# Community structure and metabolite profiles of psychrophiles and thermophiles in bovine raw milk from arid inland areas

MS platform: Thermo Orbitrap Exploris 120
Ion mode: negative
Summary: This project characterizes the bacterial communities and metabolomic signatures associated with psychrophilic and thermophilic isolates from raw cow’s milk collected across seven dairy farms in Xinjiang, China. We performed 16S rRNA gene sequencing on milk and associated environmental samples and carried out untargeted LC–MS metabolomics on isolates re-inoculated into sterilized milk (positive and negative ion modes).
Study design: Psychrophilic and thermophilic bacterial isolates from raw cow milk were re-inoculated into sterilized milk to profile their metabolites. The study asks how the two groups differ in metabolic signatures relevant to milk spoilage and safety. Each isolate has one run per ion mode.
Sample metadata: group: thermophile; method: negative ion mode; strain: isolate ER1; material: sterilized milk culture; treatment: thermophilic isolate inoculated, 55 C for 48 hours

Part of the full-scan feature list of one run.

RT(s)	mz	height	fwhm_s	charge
269	335.0461	4.6e4	24	-
269	435.1301	1.8e4	2	-
269	294.0656	1.8e4	2	-
269	352.0370	1.3e4	10	-
269	194.9242	1.1e4	1	-
269	327.0154	1.1e4	18	-
270	461.0976	3.3e4	27	-
270	219.9840	2.1e4	3	-
270	405.9809	1.4e4	15	-
270	166.9987	1.0e4	15	-
270	334.0505	9.2e4	25	-
270	238.0723	1.1e4	3	-
270	100.9338	8.0e4	3	-
270	539.1481	1.1e4	2	-
271	117.9288	1.5e5	5	-
271	344.9791	5.0e4	2	-
271	236.9794	4.0e4	7	-
271	387.9708	3.7e4	9	-
271	280.9832	2.2e4	2	-
271	101.0246	7.8e4	3	-
271	128.0355	4.2e4	109	-
271	353.0135	1.2e4	3	-
271	523.0967	6.0e4	2	1
271	114.9350	4.7e4	1	-
271	327.2182	2.1e4	7	-
272	173.9576	1.2e4	11	-
272	328.7991	7.1e4	2	-
272	330.7960	4.6e4	2	-
272	326.8021	3.5e4	2	-
272	332.7931	1.4e4	2	-
272	447.3331	1.3e4	2	-
272	382.9884	1.3e4	8	-
272	279.1605	1.1e4	3	-
273	309.1712	3.0e4	3	-
273	209.0855	1.1e4	2	-
273	351.0182	4.6e4	2	1
273	285.1348	2.5e4	5	-
274	348.9712	1.8e4	48	-
274	171.0664	1.5e4	41	-
274	211.0617	1.3e4	4	-
274	619.2620	7.4e4	2	1
274	361.0356	7.4e4	2	1
274	329.2338	3.3e4	6	-
274	168.0304	2.8e4	2	-
274	682.2577	1.1e4	2	-
275	114.9349	6.3e4	2	-
275	423.0395	1.9e4	2	-
275	379.0766	1.4e4	2	-
275	269.0856	1.2e4	2	-
275	310.9314	1.2e4	4	-
275	226.0653	1.1e4	24	-
275	112.9858	6.9e4	12	-
275	179.0351	5.2e4	2	-
275	151.0403	2.5e4	3	-
275	241.1448	2.3e4	5	-
275	199.1342	1.6e4	51	-
276	182.9889	2.3e4	11	-
276	263.0573	2.0e4	2	-
276	102.9338	1.8e4	4	-
276	206.0461	1.0e4	3	-
276	283.1918	2.0e4	4	-
276	383.0085	1.9e4	52	-
276	301.0358	1.2e4	3	-
277	135.8950	3.3e4	18	-
277	244.9085	3.2e4	2	-
277	348.2393	2.8e4	2	-
277	248.9021	1.1e4	2	-
277	223.0286	4.1e4	4	-
277	246.9055	2.5e4	2	-
277	309.1711	8.1e4	2	1
277	241.0394	1.3e4	3	-
278	593.1309	1.8e4	2	-
278	101.0246	7.2e4	2	-
278	196.9844	5.2e4	3	-
279	268.8688	1.1e4	9	-
279	209.1185	2.3e4	2	-
279	194.8967	2.1e4	8	-
279	581.3568	1.8e4	6	-
279	194.9244	1.7e4	33	-
279	421.1871	1.5e4	3	-
279	512.9672	1.0e4	14	-
279	117.9288	1.7e5	7	-
279	100.9341	1.3e5	3	-
279	271.1919	1.9e4	4	-
280	213.1497	1.2e4	8	-
280	587.1094	6.2e4	2	1
280	498.2901	1.5e4	2	-
280	327.1636	1.2e4	6	-
280	169.0872	1.0e4	3	-
280	439.2160	2.8e4	2	-
280	173.0555	1.1e4	9	-
280	438.2656	1.0e4	2	-
281	320.0425	3.1e4	2	-
281	198.9544	1.1e4	13	-
281	545.0646	1.6e4	17	-
281	436.2497	1.2e4	2	-
281	257.0771	2.9e4	24	-
281	350.8606	2.4e4	39	-
281	196.0406	2.1e4	2	-
281	173.0358	1.1e4	8	-
